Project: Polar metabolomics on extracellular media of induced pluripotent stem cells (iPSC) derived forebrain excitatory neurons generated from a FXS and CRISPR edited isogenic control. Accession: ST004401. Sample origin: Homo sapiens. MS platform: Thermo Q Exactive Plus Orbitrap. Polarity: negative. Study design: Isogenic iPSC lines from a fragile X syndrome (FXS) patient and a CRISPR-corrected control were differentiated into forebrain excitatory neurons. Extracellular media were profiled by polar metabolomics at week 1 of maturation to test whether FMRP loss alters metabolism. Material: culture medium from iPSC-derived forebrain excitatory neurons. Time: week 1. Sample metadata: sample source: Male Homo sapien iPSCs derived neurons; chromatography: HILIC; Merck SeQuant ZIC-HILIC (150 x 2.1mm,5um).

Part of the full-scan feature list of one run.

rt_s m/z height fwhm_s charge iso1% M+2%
370 106.040 6.5e6 9 - - -
370 145.051 1.3e6 12 - - -
370 130.040 7.5e5 9 - - -
373 106.980 4.4e5 33 - - -
376 130.040 3.9e5 7 - - -
380 166.053 9.9e5 33 - - -
382 122.975 7.3e5 19 - - -
383 174.076 4.7e5 23 1 7 -
383 172.957 3.9e5 46 - - -
386 166.053 9.7e5 44 - - -
387 132.056 1.4e6 11 - - -
387 145.051 1.1e6 14 - - -
387 130.040 5.4e5 12 - - -
387 80.964 4.2e5 7 - - -
396 116.071 7.4e7 17 1 0 -
396 117.074 4.4e6 17 1 2 -
396 114.055 7.3e5 7 - - -
397 132.056 1.8e6 7 - - -
399 106.040 5.2e6 16 - - -
399 91.029 7.2e5 10 - - -
399 80.964 4.4e5 24 - - -
400 172.061 3.4e6 23 - - -
400 128.071 6.5e5 24 - - -
403 106.040 1.0e7 6 - - -
403 107.035 5.2e6 11 - - -
403 132.056 2.5e6 10 1 10 -
403 145.051 2.5e6 11 1 6 3
403 83.024 1.7e6 10 - - -
403 131.035 1.5e6 10 1 6 -
403 121.051 1.2e6 13 1 6 -
403 91.029 1.2e6 6 1 5 -
403 122.035 1.0e6 7 - - -
403 148.051 1.0e6 11 - - -
403 134.035 9.9e5 10 1 10 -
403 136.051 9.8e5 10 - - -
403 130.040 9.8e5 10 - - -
403 163.062 9.7e5 10 1 7 -
403 92.024 9.5e5 11 - - -
403 118.040 9.0e5 13 - - -
403 133.051 8.5e5 6 - - -
403 120.056 8.3e5 17 1 6 8
403 159.067 8.3e5 11 1 11 -
403 186.078 6.7e5 11 1 9 8
403 82.040 6.3e5 10 - - -
403 108.019 6.3e5 7 - - -
403 162.066 6.1e5 10 - - -
403 147.067 5.7e5 10 - - -
403 110.035 5.3e5 9 - - -
403 189.077 4.9e5 10 - - -
403 177.077 4.3e5 11 - - -
403 144.056 4.3e5 10 - - -
403 187.062 4.1e5 10 - - -
403 149.046 3.9e5 16 - - -
403 202.073 3.9e5 10 - - -
403 161.046 3.8e5 6 - - -
403 160.051 3.7e5 11 - - -
403 173.046 3.6e5 14 - - -
403 134.046 3.5e5 9 - - -
403 86.023 3.2e5 24 - - -
403 116.024 3.0e5 10 - - -
403 158.046 2.9e5 10 - - -
403 210.078 2.9e5 13 - - -
404 340.104 8.2e5 15 1 20 -
404 122.975 7.6e5 26 - - -
405 306.120 1.3e6 16 1 16 -
406 94.979 2.6e6 110 - - -
406 76.969 6.7e5 96 - - -
406 173.064 3.0e5 21 - - -
407 114.050 4.6e5 6 - - -
407 169.097 4.1e5 23 - - -
409 115.058 4.0e6 6 1 3 -
409 107.035 2.8e6 6 - - -
409 105.045 3.9e5 6 - - -
410 134.046 3.7e5 9 - - -
412 114.055 9.1e7 14 1 6 -
412 237.124 8.3e5 46 1 16 -
412 265.044 3.0e5 10 1 15 -
413 202.048 4.3e5 21 - - -
413 152.001 3.8e5 20 - - -
413 115.052 3.2e5 10 - - -
413 170.996 3.2e5 86 - - -
413 383.123 7.2e5 10 1 21 -
414 180.066 9.9e6 16 1 11 1
414 145.051 1.6e6 34 - - -
414 83.024 9.0e5 10 - - -
414 154.098 3.5e5 13 - - -
416 91.029 7.2e5 7 - - -
416 93.033 5.7e5 16 1 8 -
416 114.050 5.1e5 7 - - -
416 105.045 5.1e5 33 - - -
416 186.086 4.0e5 13 - - -
416 112.039 3.3e5 75 - - -
416 301.077 8.0e5 17 - - -
417 419.155 5.6e5 13 1 19 -
419 216.099 2.9e7 17 1 9 1
419 198.088 5.2e5 17 - - -
422 107.035 1.9e6 7 - - -
422 455.188 7.2e5 13 - - -
424 238.081 3.7e5 15 - - -
426 135.029 7.0e5 6 - - -
430 136.051 4.4e5 10 1 8 -
432 83.024 1.1e6 25 - - -
434 135.029 2.2e6 12 1 4 -
434 166.053 8.3e5 10 - - -
436 136.051 5.2e5 4 - - -
436 172.957 3.4e5 17 - - -
437 107.035 3.5e6 23 - - -
437 91.029 8.2e5 26 - - -
437 130.040 5.9e5 26 - - -
445 96.968 3.1e5 6 - - -
448 197.807 3.8e5 27 - - -
449 80.915 7.2e5 12 - - -
449 78.918 5.9e5 16 - - -
449 134.894 4.8e5 29 - - -
449 134.046 3.3e5 127 - - -
449 293.176 2.9e5 24 1 20 -
450 135.029 9.0e5 10 1 4 -
450 165.040 3.1e5 12 - - -
450 295.097 2.9e5 10 1 11 2
452 208.934 1.6e6 19 - - -
452 163.839 1.6e6 20 - - -
453 165.836 1.5e6 20 - - -
453 210.931 6.1e5 19 - - -
453 80.964 4.9e5 43 - - -
454 378.152 1.3e6 10 1 16 3
455 292.104 8.6e6 10 1 12 2
455 167.833 5.0e5 20 - - -
455 230.103 3.0e5 10 1 11 -
456 96.969 1.4e6 17 - - -
456 166.834 6.7e5 17 - - -
456 75.007 3.1e5 131 - - -
458 130.888 4.1e6 10 1 11 41
458 128.891 3.6e6 10 1 13 -
458 162.842 1.8e6 14 - - -
458 164.839 1.6e6 14 - - -
458 92.927 1.4e6 14 - - -
458 94.924 1.1e6 14 - - -
458 232.924 8.8e5 14 - - -
458 286.912 8.1e5 14 - - -
458 144.869 4.9e5 10 - - -
458 146.866 4.4e5 10 - - -
458 288.909 3.3e5 14 - - -
458 168.831 3.1e5 16 - - -
459 98.966 6.6e5 16 - - -
459 207.068 4.3e5 13 - - -
459 285.046 9.7e5 13 1 6 3
461 132.867 3.8e5 20 - - -
461 379.115 3.3e5 10 1 17 2
462 217.048 1.7e7 13 1 7 35
462 280.104 7.0e6 12 1 11 2
462 181.071 3.2e6 14 1 6 -
462 160.061 2.2e6 12 - - -
462 126.935 4.5e5 170 - - -
462 236.077 3.5e5 12 1 8 -
465 250.093 4.9e5 10 1 10 -
465 338.063 3.2e5 9 1 10 31
465 236.114 2.9e5 12 - - -
465 195.810 2.9e5 29 - - -
469 119.053 2.9e5 4 - - -
469 369.121 3.2e5 12 1 15 3
471 176.009 4.8e5 10 - - -
472 215.032 1.1e7 14 1 7 35
474 74.023 2.8e6 6 - - -
474 91.029 5.5e5 14 - - -
474 300.130 4.6e5 10 1 11 1
476 72.008 5.5e5 14 - - -
477 306.100 5.1e5 13 - - -
478 118.050 4.5e7 13 1 5 -
478 298.115 7.5e6 14 1 11 -
478 106.040 5.4e6 14 - - -
478 107.035 3.1e6 13 - - -
478 259.091 2.3e6 12 1 9 1
478 145.051 1.5e6 12 - - -
478 122.035 5.8e5 14 - - -
478 203.028 3.4e5 12 - - -
479 83.024 1.0e6 12 - - -
479 136.051 5.7e5 43 - - -
479 93.033 4.9e5 13 - - -
480 290.089 3.4e5 12 1 13 -
481 165.040 8.2e5 13 1 7 -
484 295.103 3.3e5 10 - - -
486 88.039 2.7e6 7 - - -
486 130.050 2.3e6 12 1 6 -
487 310.115 6.7e5 11 1 15 3
488 83.024 6.4e5 7 - - -
489 89.023 1.2e6 91 - - -
489 179.055 1.0e6 24 1 7 -
491 88.039 3.1e6 10 1 3 -
491 161.045 1.1e6 30 - - -
491 71.012 4.3e5 14 - - -
491 334.126 3.1e5 14 - - -
491 367.106 3.2e6 19 1 14 3
492 154.061 1.5e7 26 1 7 1
492 83.024 8.6e5 6 - - -
492 366.109 7.9e5 20 - - -
492 91.029 6.1e5 23 1 6 -
492 93.033 5.3e5 13 - - -
494 106.040 4.5e6 36 - - -
494 307.115 4.5e5 12 - - -
494 85.028 3.4e5 33 - - -
